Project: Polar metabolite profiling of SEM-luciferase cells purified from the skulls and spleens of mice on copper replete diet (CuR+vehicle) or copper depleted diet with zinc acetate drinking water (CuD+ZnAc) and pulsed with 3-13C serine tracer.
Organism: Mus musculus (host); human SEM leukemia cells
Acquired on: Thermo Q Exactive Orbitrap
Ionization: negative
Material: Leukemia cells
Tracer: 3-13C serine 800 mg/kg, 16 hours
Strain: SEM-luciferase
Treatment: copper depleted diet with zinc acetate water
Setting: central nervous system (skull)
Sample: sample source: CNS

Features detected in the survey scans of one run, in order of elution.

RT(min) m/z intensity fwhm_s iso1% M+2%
9.54 247.047 3.8e5 14 - -
9.54 187.025 3.2e5 64 - -
9.54 330.072 2.9e5 5 - -
9.56 755.106 2.6e6 10 15 -
9.56 454.573 1.5e6 17 - -
9.56 896.122 1.5e6 10 23 -
9.56 288.050 1.4e6 14 - -
9.56 849.086 1.1e6 11 - -
9.56 614.082 1.0e6 10 - -
9.56 161.994 1.0e6 18 - -
9.56 171.042 9.0e5 19 - -
9.56 139.968 8.3e5 15 - -
9.56 140.003 8.0e5 14 - -
9.56 229.084 6.8e5 13 - -
9.56 777.085 4.5e5 8 - -
9.56 199.171 4.2e5 101 - -
9.56 197.973 3.5e5 18 - -
9.56 369.023 3.4e5 11 - -
9.56 990.103 3.4e5 8 - -
9.56 116.007 3.2e5 10 - -
9.56 459.907 3.0e5 7 - -
9.58 770.104 2.0e6 9 - -
9.58 140.020 1.5e6 15 - -
9.58 605.118 1.4e6 11 - -
9.58 316.045 1.3e6 15 - -
9.58 629.082 8.2e5 10 - -
9.58 320.358 7.2e5 17 - -
9.58 382.551 6.3e5 18 - -
9.58 140.023 5.7e5 8 - -
9.58 773.112 5.5e5 8 - -
9.58 281.054 5.0e5 24 - -
9.58 914.130 4.1e5 7 - -
9.58 308.982 3.0e5 16 - -
9.58 210.983 2.6e5 11 - -
9.60 275.126 2.3e6 11 20 -
9.60 377.035 1.9e6 14 36 -
9.60 464.099 1.8e6 15 14 -
9.60 217.990 1.3e6 17 - -
9.60 254.699 8.6e5 10 - -
9.60 726.075 7.5e5 9 - -
9.60 739.106 7.2e5 8 - -
9.60 416.146 5.5e5 8 - -
9.60 746.139 5.4e5 6 - -
9.60 867.096 4.8e5 9 - -
9.60 251.042 4.3e5 9 - -
9.60 227.202 3.8e5 14 - -
9.60 78.234 3.4e5 7 - -
9.60 651.063 3.0e5 8 - -
9.60 70.259 2.5e5 8 - -
9.60 166.009 2.5e5 8 - -
9.62 444.034 3.8e6 11 9 -
9.62 267.074 2.3e6 14 15 -
9.62 141.009 2.0e6 14 - -
9.62 911.123 1.8e6 9 56 15
9.62 585.054 1.2e6 10 - -
9.62 695.092 5.7e5 9 - -
9.62 460.008 4.0e5 8 - -
9.62 214.986 3.7e5 18 - -
9.62 93.904 3.3e5 5 - -
9.63 986.134 3.3e6 9 27 -
9.63 282.029 8.3e5 13 - -
9.63 318.988 7.1e5 15 - -
9.63 510.042 3.9e5 10 - -
9.63 887.160 3.9e5 7 - -
9.63 78.235 3.9e5 7 - -
9.63 91.717 3.7e5 82 - -
9.63 95.962 3.0e5 8 - -
9.65 771.100 1.7e6 7 29 -
9.65 140.005 1.3e6 16 - -
9.65 630.076 7.5e5 8 - -
9.65 403.557 7.4e5 16 - -
9.65 149.028 6.0e5 7 - -
9.65 219.052 4.1e5 9 - -
9.65 370.018 2.9e5 5 - -
9.65 171.103 2.0e5 13 - -
9.67 231.028 9.9e5 15 - -
9.67 755.078 7.8e5 9 - -
9.67 455.074 7.4e5 17 - -
9.67 241.961 3.8e5 19 - -
9.67 365.010 2.5e5 13 - -
9.69 802.072 3.9e6 7 19 -
9.69 943.092 2.1e6 5 - -
9.69 100.041 1.3e6 36 - -
9.69 489.995 8.3e5 18 - -
9.69 342.077 7.0e5 33 - -
9.69 154.981 6.7e5 18 - -
9.69 153.991 5.5e5 11 - -
9.69 683.033 5.4e5 6 - -
9.69 555.064 5.3e5 14 - -
9.69 345.029 5.0e5 13 - -
9.69 118.999 4.9e5 47 - -
9.69 126.020 4.3e5 67 - -
9.69 223.026 3.7e5 19 - -
9.69 173.046 3.3e5 9 - -
9.69 166.051 3.0e5 22 - -
9.71 140.007 3.0e6 17 - -
9.71 520.029 2.9e6 7 - -
9.71 400.991 2.5e6 7 - -
9.71 900.049 1.8e6 7 - -
9.71 728.053 8.4e5 5 - -
9.71 421.056 8.1e5 8 - -
9.71 415.038 7.9e5 11 - -
9.71 193.036 7.8e5 52 - -
9.71 542.009 7.6e5 6 - -
9.71 868.080 6.6e5 3 - -
9.71 562.077 6.3e5 6 - -
9.71 228.997 5.1e5 8 - -
9.71 727.060 4.8e5 6 - -
9.71 381.050 4.0e5 21 - -
9.71 137.036 3.3e5 9 - -
9.71 154.994 3.0e5 17 - -
9.73 759.030 4.4e6 6 14 -
9.73 399.045 9.2e5 13 - -
9.73 998.023 5.0e5 5 - -
9.73 285.026 3.3e5 17 - -
9.73 275.945 3.3e5 13 - -
9.73 393.039 2.8e5 6 - -
9.75 476.986 3.3e6 8 - -
9.75 857.008 2.6e6 8 - -
9.75 424.043 1.5e6 11 - -
9.75 379.034 9.1e5 15 - -
9.75 498.968 8.2e5 8 - -
9.75 201.052 7.4e5 11 - -
9.75 519.033 6.6e5 14 - -
9.75 602.989 5.6e5 14 - -
9.75 219.063 4.8e5 17 - -
9.75 109.041 3.8e5 65 - -
9.75 200.974 3.4e5 16 - -
9.75 225.041 2.9e5 10 - -
9.75 542.994 2.4e5 6 - -
9.75 297.956 2.4e5 8 - -
9.77 422.028 2.9e6 9 - -
9.77 954.985 1.4e6 8 - -
9.77 307.008 1.3e6 15 - -
9.77 246.975 8.4e5 13 - -
9.77 175.018 6.7e5 43 - -
9.77 247.968 6.0e5 8 - -
9.77 453.995 5.6e5 8 - -
9.77 737.967 5.2e5 8 - -
9.77 521.060 4.0e5 32 - -
9.77 596.945 3.8e5 15 - -
9.77 685.012 3.3e5 5 - -
9.77 586.994 3.2e5 16 - -
9.77 143.108 3.0e5 26 - -
9.79 574.964 3.9e6 10 - -
9.79 259.971 3.9e6 23 - -
9.79 813.963 3.4e6 8 9 -
9.79 229.013 1.7e6 17 - -
9.79 245.007 5.2e5 14 - -
9.79 326.990 4.7e5 9 - -
9.79 116.983 4.5e5 20 - -
9.79 275.014 4.0e5 25 - -
9.79 268.984 4.0e5 8 - -
9.79 291.084 3.9e5 23 - -
9.79 240.052 3.6e5 36 - -
9.79 370.980 3.4e5 15 - -
9.79 617.012 3.3e5 10 - -
9.79 115.040 2.8e5 22 - -
9.79 238.987 2.7e5 9 - -
9.81 288.997 2.9e6 15 - -
9.81 304.993 1.4e6 11 - -
9.81 911.942 1.3e6 8 - -
9.81 197.996 8.4e5 49 - -
9.81 694.926 8.0e5 9 - -
9.81 868.898 5.6e5 11 - -
9.81 96.977 3.6e5 5 - -
9.81 294.929 3.5e5 11 - -
9.81 426.956 2.9e5 14 - -
9.83 277.944 3.9e6 14 9 11
9.83 357.949 2.3e6 21 - -
9.83 103.004 1.5e6 15 - -
9.83 178.941 9.0e5 13 - -
9.83 140.008 7.3e5 8 - -
9.83 343.950 5.3e5 7 - -
9.83 276.085 4.8e5 13 - -
9.83 140.977 4.1e5 11 - -
9.83 792.902 4.1e5 9 - -
9.83 84.009 3.9e5 34 - -
9.83 351.094 3.5e5 20 - -
9.83 714.991 2.6e5 6 - -
9.84 158.926 4.2e6 14 - -
9.84 314.906 3.6e6 15 - -
9.84 531.921 3.4e6 11 - -
9.84 174.947 2.3e6 15 - -
9.84 80.965 2.0e6 46 - -
9.84 132.947 2.0e6 14 - -
9.84 770.922 1.9e6 9 - -
9.84 390.902 1.8e6 10 - -
9.84 196.951 1.3e6 10 - -
9.84 273.002 1.2e6 18 - -
9.84 455.926 1.1e6 17 - -
9.84 135.945 1.1e6 187 - -
9.84 270.987 8.9e5 26 - -
9.84 629.900 8.1e5 11 - -
9.84 254.914 6.3e5 13 - -
9.84 378.014 5.2e5 13 - -
9.84 553.904 5.1e5 14 - -
9.84 185.010 4.7e5 51 - -
9.84 494.939 4.5e5 20 - -
9.84 396.972 4.2e5 15 - -
